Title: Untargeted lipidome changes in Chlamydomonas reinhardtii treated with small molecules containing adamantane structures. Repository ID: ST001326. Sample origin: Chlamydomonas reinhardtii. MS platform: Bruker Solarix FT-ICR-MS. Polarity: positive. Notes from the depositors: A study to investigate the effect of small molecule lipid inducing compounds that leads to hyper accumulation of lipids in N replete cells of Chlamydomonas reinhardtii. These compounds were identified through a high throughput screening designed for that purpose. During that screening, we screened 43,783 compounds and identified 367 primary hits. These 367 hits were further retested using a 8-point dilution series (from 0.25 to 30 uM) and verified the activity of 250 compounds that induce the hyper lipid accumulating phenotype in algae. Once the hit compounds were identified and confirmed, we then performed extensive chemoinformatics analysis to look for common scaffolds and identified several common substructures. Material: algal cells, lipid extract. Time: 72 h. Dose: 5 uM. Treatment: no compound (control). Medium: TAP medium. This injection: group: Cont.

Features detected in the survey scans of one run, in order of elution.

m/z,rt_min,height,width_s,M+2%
822.660,27.94,4.3e6,16,-
646.587,27.94,2.7e6,5,-
877.754,27.94,2.3e6,7,-
1624.997,27.94,2.1e6,33,-
1668.964,27.94,1.9e6,3,-
1655.698,27.94,1.7e6,5,-
1654.988,27.95,3.7e6,13,-
900.777,27.95,3.3e6,20,-
768.583,27.95,2.9e6,13,-
904.597,27.95,2.1e6,31,-
749.487,27.95,2.0e6,39,-
769.633,27.95,1.7e6,29,-
749.571,27.96,4.9e6,15,-
391.855,27.96,4.9e6,3,-
748.529,27.97,6.2e6,17,-
355.786,27.97,4.0e6,9,-
900.687,27.97,3.8e6,19,-
732.507,27.97,2.7e6,12,-
900.620,27.98,1.9e6,21,-
774.539,27.98,1.8e6,39,-
711.434,27.99,2.9e6,41,-
901.780,27.99,2.3e6,19,-
713.556,27.99,2.1e6,13,-
749.532,28.01,3.1e6,14,-
1457.709,28.01,2.9e6,6,-
893.487,28.01,2.5e6,11,-
1653.940,28.01,2.1e6,17,-
769.612,28.01,2.1e6,19,-
763.589,28.02,3.3e6,7,-
732.531,28.02,3.0e6,50,-
646.553,28.02,2.6e6,2,-
893.519,28.02,2.5e6,17,-
711.416,28.02,2.4e6,13,-
236.860,28.02,1.9e6,13,-
768.514,28.03,2.3e6,36,-
901.752,28.03,2.2e6,6,-
356.273,28.03,2.0e6,35,-
904.568,28.04,2.2e6,12,-
760.592,28.04,1.8e6,4,-
1928.418,28.05,4.4e6,27,-
763.610,28.05,2.9e6,14,-
871.517,28.06,6.8e6,24,-
873.520,28.06,1.8e6,44,-
893.430,28.07,2.5e6,40,-
236.853,28.08,3.2e6,35,-
768.629,28.09,2.8e6,5,-
177.642,28.09,1.7e6,31,-
768.562,28.11,3.8e6,37,-
736.665,28.11,1.9e6,12,-
1936.753,28.13,5.7e6,27,-
1932.579,28.13,5.3e6,35,-
1940.949,28.13,4.7e6,45,-
794.626,28.13,4.0e6,5,-
1924.273,28.13,3.0e6,23,-
710.434,28.14,6.0e6,38,-
1005.816,28.15,2.4e6,9,-
355.295,28.15,2.0e6,19,-
782.702,28.16,2.6e6,9,-
794.571,28.17,3.0e6,18,-
978.835,28.18,4.9e6,14,-
768.609,28.18,3.6e6,19,-
1004.811,28.18,2.6e6,3,-
978.649,28.18,2.2e6,13,-
1004.774,28.18,1.8e6,13,-
712.543,28.19,7.5e6,9,-
1004.850,28.19,3.1e6,13,-
978.726,28.19,2.5e6,12,-
1459.875,28.19,2.0e6,23,-
876.629,28.21,7.8e6,15,-
1656.999,28.21,7.6e6,17,-
1928.390,28.21,4.2e6,5,-
979.796,28.21,2.9e6,11,-
438.376,28.21,2.3e6,13,-
795.646,28.21,2.3e6,15,-
1258.749,28.21,2.0e6,19,-
1945.164,28.22,3.0e6,23,-
902.705,28.22,2.8e6,21,-
438.360,28.23,4.0e6,15,-
1683.440,28.23,2.7e6,11,59
824.669,28.23,2.5e6,4,-
892.781,28.23,2.0e6,18,-
876.572,28.23,2.0e6,14,32
1656.733,28.23,1.8e6,7,65
283.579,28.23,1.7e6,14,-
1658.006,28.24,7.5e6,15,24
824.748,28.24,5.8e6,8,20
425.369,28.24,4.6e6,10,-
825.715,28.24,3.9e6,13,-
930.609,28.24,3.2e6,48,-
902.792,28.24,2.5e6,27,-
1656.475,28.24,2.1e6,15,76
918.821,28.24,1.9e6,7,-
425.378,28.25,5.7e6,13,-
904.595,28.25,2.0e6,24,-
894.434,28.25,1.8e6,96,-
1004.810,28.25,1.7e6,5,-
894.490,28.25,1.7e6,19,-
824.618,28.26,4.1e6,15,17
795.575,28.26,1.8e6,21,-
412.349,28.27,2.0e6,15,-
1936.723,28.28,5.8e6,9,-
825.697,28.28,3.8e6,13,-
646.575,28.28,3.0e6,4,-
1456.703,28.28,2.1e6,12,-
184.146,28.28,1.9e6,53,-
736.408,28.29,3.7e6,17,-
1629.001,28.29,2.4e6,22,-
1007.751,28.31,2.7e6,9,-
794.520,28.31,2.5e6,55,-
646.597,28.31,2.2e6,5,-
930.516,28.31,2.1e6,23,-
245.858,28.32,1.7e6,53,-
1627.007,28.33,4.0e6,41,-
879.770,28.33,2.0e6,6,-
368.331,28.33,1.8e6,11,-
763.608,28.34,3.7e6,15,-
735.562,28.35,4.0e6,51,-
1259.756,28.36,3.9e6,11,-
245.524,28.36,3.5e6,54,-
768.603,28.36,2.9e6,13,-
739.538,28.36,1.7e6,44,-
794.592,28.37,4.5e6,39,-
245.533,28.37,3.0e6,39,-
736.451,28.38,6.1e6,58,-
872.549,28.38,3.5e6,25,-
758.548,28.38,2.2e6,26,-
758.573,28.38,1.9e6,45,-
245.538,28.38,1.7e6,37,-
1260.256,28.39,4.2e6,15,-
1260.121,28.39,1.7e6,9,-
782.699,28.39,1.7e6,5,-
1260.758,28.41,2.6e6,11,-
735.542,28.42,5.1e6,29,-
1928.426,28.42,4.3e6,15,-
368.313,28.42,3.3e6,35,-
1020.796,28.42,1.8e6,9,-
794.639,28.43,4.2e6,51,25
1924.301,28.43,2.9e6,17,-
795.598,28.43,2.4e6,39,-
1020.841,28.43,2.2e6,13,-
893.516,28.44,2.5e6,33,-
1034.803,28.44,2.0e6,4,-
516.398,28.45,3.5e6,11,-
762.604,28.46,6.6e6,16,-
1032.757,28.46,6.1e6,15,35
1940.968,28.46,4.6e6,13,-
782.686,28.46,2.8e6,7,-
930.547,28.46,2.0e6,20,-
503.394,28.47,5.5e6,13,-
1008.774,28.47,4.4e6,13,-
503.430,28.47,2.5e6,12,-
894.439,28.47,1.7e6,46,-
1932.588,28.48,5.2e6,15,-
763.585,28.48,4.1e6,29,-
368.320,28.48,2.6e6,40,-
739.569,28.49,2.7e6,43,-
878.787,28.50,6.8e6,15,26
758.509,28.50,2.3e6,41,-
904.806,28.50,1.9e6,17,-
894.480,28.50,1.7e6,22,-
1936.766,28.52,5.7e6,15,-
878.714,28.52,5.1e6,15,25
1924.269,28.52,3.0e6,5,-
878.754,28.53,6.8e6,5,-
646.624,28.53,2.7e6,9,-
893.436,28.53,2.0e6,45,-
734.561,28.54,7.2e6,21,-
663.400,28.54,1.9e6,37,-
739.583,28.54,1.8e6,33,-
878.644,28.55,4.1e6,15,25
439.367,28.55,1.8e6,15,-
879.755,28.56,4.0e6,11,-
871.501,28.57,5.2e6,37,-
930.572,28.58,2.1e6,19,-
852.754,28.59,2.8e6,9,-
710.629,28.59,2.5e6,10,-
355.289,28.60,2.9e6,23,-
1945.213,28.60,2.9e6,17,-
1932.614,28.62,5.0e6,6,-
1940.987,28.62,4.6e6,6,-
1928.456,28.62,4.3e6,6,-
1456.768,28.62,2.4e6,13,-
1611.002,28.64,2.3e6,19,64
663.411,28.64,2.0e6,25,-
646.753,28.64,2.0e6,3,-
794.603,28.65,2.6e6,23,-
853.761,28.65,1.9e6,13,-
1924.326,28.72,3.1e6,15,-
1936.810,28.73,5.7e6,10,-
872.527,28.76,3.1e6,38,-
646.565,28.76,2.1e6,7,-
1257.189,28.76,2.0e6,5,-
1932.634,28.77,5.2e6,10,-
1941.006,28.77,4.6e6,10,-
1458.780,28.80,2.0e6,15,-
782.685,28.83,2.6e6,6,-
893.503,28.83,2.5e6,4,-
872.553,28.86,2.7e6,13,-
736.404,28.86,1.9e6,18,-
1257.776,28.86,1.7e6,9,-
1928.467,28.87,4.5e6,15,-
738.576,28.88,6.5e6,10,-
734.553,28.88,6.0e6,32,-
1940.976,28.89,4.6e6,7,-
880.762,28.89,1.7e6,15,-
735.533,28.95,2.4e6,61,-
763.611,28.96,2.7e6,5,-
794.624,28.99,1.6e6,11,-
550.598,29.04,2.5e6,9,-
1259.237,29.04,1.9e6,23,-
1458.775,29.04,1.7e6,9,-
1257.751,29.08,2.4e6,19,-
1257.771,29.09,1.9e6,7,-
1257.679,29.09,1.8e6,17,-
663.425,29.09,1.8e6,7,-
646.584,29.11,2.7e6,8,-
647.049,29.11,2.1e6,5,-
663.407,29.13,2.4e6,25,-
893.493,29.14,1.7e6,11,-
1214.025,29.15,2.7e6,31,-
663.424,29.16,2.1e6,11,-
954.868,29.17,2.7e6,17,-
954.792,29.18,2.6e6,18,-
1940.967,29.19,4.7e6,26,-
1212.911,29.19,2.5e6,21,-
954.832,29.19,2.4e6,7,-
872.551,29.19,2.1e6,5,-
1260.248,29.19,1.8e6,9,-
1213.020,29.20,3.2e6,10,-
646.644,29.20,2.7e6,9,-
646.179,29.20,2.1e6,9,-
1936.773,29.21,5.8e6,37,-
1260.161,29.24,2.0e6,10,-
955.794,29.24,1.8e6,16,-
1259.717,29.27,2.6e6,8,-
1259.653,29.28,1.8e6,10,-
1247.732,29.28,1.7e6,7,-
1945.181,29.29,3.0e6,33,-
1259.742,29.29,2.4e6,16,-
646.745,29.30,2.2e6,6,-
551.601,29.30,2.2e6,14,-
1940.953,29.31,4.8e6,8,-
1212.905,29.32,2.7e6,41,-
646.505,29.34,2.2e6,5,-
763.569,29.35,4.9e6,4,-
1213.013,29.35,3.2e6,5,-
550.596,29.38,3.1e6,12,-
1212.972,29.39,3.3e6,51,-
1213.911,29.39,2.3e6,70,-
550.607,29.40,3.6e6,64,-
551.610,29.40,2.3e6,68,-
551.596,29.40,2.0e6,7,-
663.398,29.41,1.9e6,7,-
550.561,29.41,1.9e6,72,-
663.438,29.41,1.7e6,6,-
1248.227,29.42,1.7e6,11,-
734.550,29.45,4.1e6,9,-
646.986,29.47,1.8e6,3,-
1924.295,29.48,2.9e6,37,-
646.456,29.49,2.8e6,6,-
645.991,29.49,2.0e6,6,-
1249.174,29.49,1.9e6,13,-
1264.739,29.50,2.4e6,15,-
646.475,29.55,2.7e6,5,-
646.942,29.55,2.1e6,5,-
738.551,29.55,2.0e6,27,-
1264.680,29.56,1.9e6,6,-
1265.248,29.57,1.8e6,7,-
763.497,29.59,4.6e6,90,-
788.595,29.59,2.8e6,5,-
1248.227,29.59,1.7e6,12,-
764.548,29.59,1.7e6,96,-
734.553,29.60,3.5e6,78,-
735.557,29.65,2.2e6,73,-
763.544,29.68,5.5e6,88,-
381.281,29.70,4.1e6,102,-
1928.480,29.71,4.3e6,40,-
646.383,29.72,2.0e6,6,-
764.573,29.76,2.0e6,5,-
663.397,29.78,1.9e6,10,-
763.587,29.86,7.0e6,85,-
646.646,29.86,2.6e6,3,-
646.179,29.86,2.1e6,3,-
1941.012,29.87,4.7e6,44,-
663.405,29.87,2.1e6,21,-
1932.640,29.88,5.2e6,40,-
1945.226,29.88,2.9e6,42,-
711.554,29.88,1.8e6,27,-
646.598,29.89,2.8e6,7,-
647.063,29.89,2.0e6,7,-
646.153,29.90,2.0e6,4,-
550.587,29.97,2.0e6,5,-
1924.345,30.00,2.9e6,31,-
764.590,30.01,2.3e6,80,-
646.127,30.01,1.8e6,8,-
646.805,30.03,1.8e6,4,-
663.424,30.06,2.2e6,15,-
765.622,30.09,1.8e6,7,-
646.773,30.13,2.4e6,5,-
550.598,30.15,1.8e6,7,-
1924.346,30.16,2.8e6,7,-
646.252,30.16,2.2e6,5,-
1936.817,30.17,5.7e6,44,-
736.596,30.18,2.6e6,9,-
1932.648,30.21,5.2e6,7,-
646.329,30.25,1.9e6,7,-
1213.968,30.27,1.7e6,11,-
1940.982,30.28,4.5e6,8,-
1924.302,30.29,2.9e6,8,-
646.369,30.31,1.9e6,5,-
1936.785,30.33,5.6e6,8,-
724.568,30.39,1.9e6,49,-
647.212,30.39,1.8e6,10,-
1932.608,30.48,5.1e6,7,-
1936.779,30.52,5.8e6,9,-
1928.448,30.52,4.2e6,17,-
1945.190,30.52,3.0e6,17,-
646.796,30.54,2.4e6,5,-
663.396,30.56,2.2e6,27,-
762.541,30.58,4.7e6,32,-
1932.574,30.59,5.1e6,5,-
734.527,30.60,2.2e6,10,-
1924.275,30.61,2.9e6,5,-
646.811,30.64,2.8e6,5,-
724.543,30.64,1.7e6,52,-
737.572,30.66,2.1e6,7,-
646.428,30.70,1.9e6,3,-
736.543,30.71,2.8e6,5,-
646.809,30.77,2.5e6,3,-
646.348,30.83,2.0e6,11,-
1940.945,30.88,4.6e6,26,-
1940.899,30.91,4.8e6,7,-
1928.371,30.91,4.3e6,7,-
1924.234,30.91,2.9e6,7,-
763.585,30.93,2.3e6,26,-
663.421,30.95,2.4e6,54,-
1932.530,30.97,5.1e6,7,-
646.833,30.99,1.8e6,7,-
762.608,31.00,2.2e6,15,-
724.569,31.07,1.9e6,58,-
763.568,31.10,2.0e6,7,-
736.547,31.11,2.1e6,4,-
647.246,31.12,1.8e6,7,-
1932.575,31.13,5.2e6,26,-
1945.157,31.17,2.9e6,26,-
734.525,31.17,1.6e6,6,-
1924.277,31.19,2.9e6,26,-
646.745,31.19,2.3e6,7,-
1936.751,31.21,5.8e6,26,-
1928.418,31.21,4.3e6,26,-
734.528,31.30,1.7e6,10,-
646.789,31.31,1.8e6,5,-
646.327,31.32,1.8e6,2,-
1936.725,31.35,5.8e6,13,-
1945.127,31.35,2.8e6,15,-
646.817,31.36,1.8e6,3,-
1924.255,31.39,2.8e6,9,-
646.657,31.40,2.9e6,6,-
663.420,31.46,2.5e6,25,-
1932.549,31.49,5.1e6,13,-
1928.392,31.49,4.2e6,13,-
1924.229,31.52,2.8e6,7,-
736.567,31.52,1.9e6,48,-
646.737,31.56,2.5e6,5,-
1932.508,31.58,5.1e6,11,-
663.394,31.61,2.0e6,209,-
750.581,31.61,1.9e6,61,-
646.774,31.65,2.6e6,2,-
1928.350,31.66,4.2e6,11,-
663.411,31.83,1.9e6,9,-
646.839,31.87,2.3e6,4,-
647.306,31.87,1.9e6,5,-
1936.697,31.93,5.6e6,10,-
663.421,31.93,2.3e6,16,-
1936.663,31.94,5.8e6,7,-
1928.329,31.94,4.3e6,7,-
1940.894,31.95,4.5e6,11,-
1940.858,31.96,4.6e6,7,-
1928.364,31.97,4.2e6,10,-
1932.521,32.03,5.1e6,10,-
1945.106,32.04,2.7e6,10,-
738.557,32.04,1.7e6,3,-
646.446,32.06,2.7e6,2,-
1924.193,32.11,2.8e6,5,-
1936.663,32.14,5.6e6,6,-
1932.487,32.16,5.1e6,6,-
663.423,32.16,1.9e6,4,-
647.085,32.17,1.9e6,3,-
1936.689,32.21,5.6e6,8,-
646.597,32.23,2.8e6,5,-
646.131,32.23,2.2e6,5,-
663.416,32.23,2.1e6,13,-
1940.859,32.25,4.6e6,9,-
1928.331,32.25,4.3e6,9,-
646.555,32.25,2.9e6,3,-
1940.884,32.26,4.5e6,8,-
1924.214,32.26,2.8e6,8,-
646.679,32.31,1.7e6,6,-
1945.087,32.32,2.8e6,12,-
1924.190,32.37,2.9e6,5,-
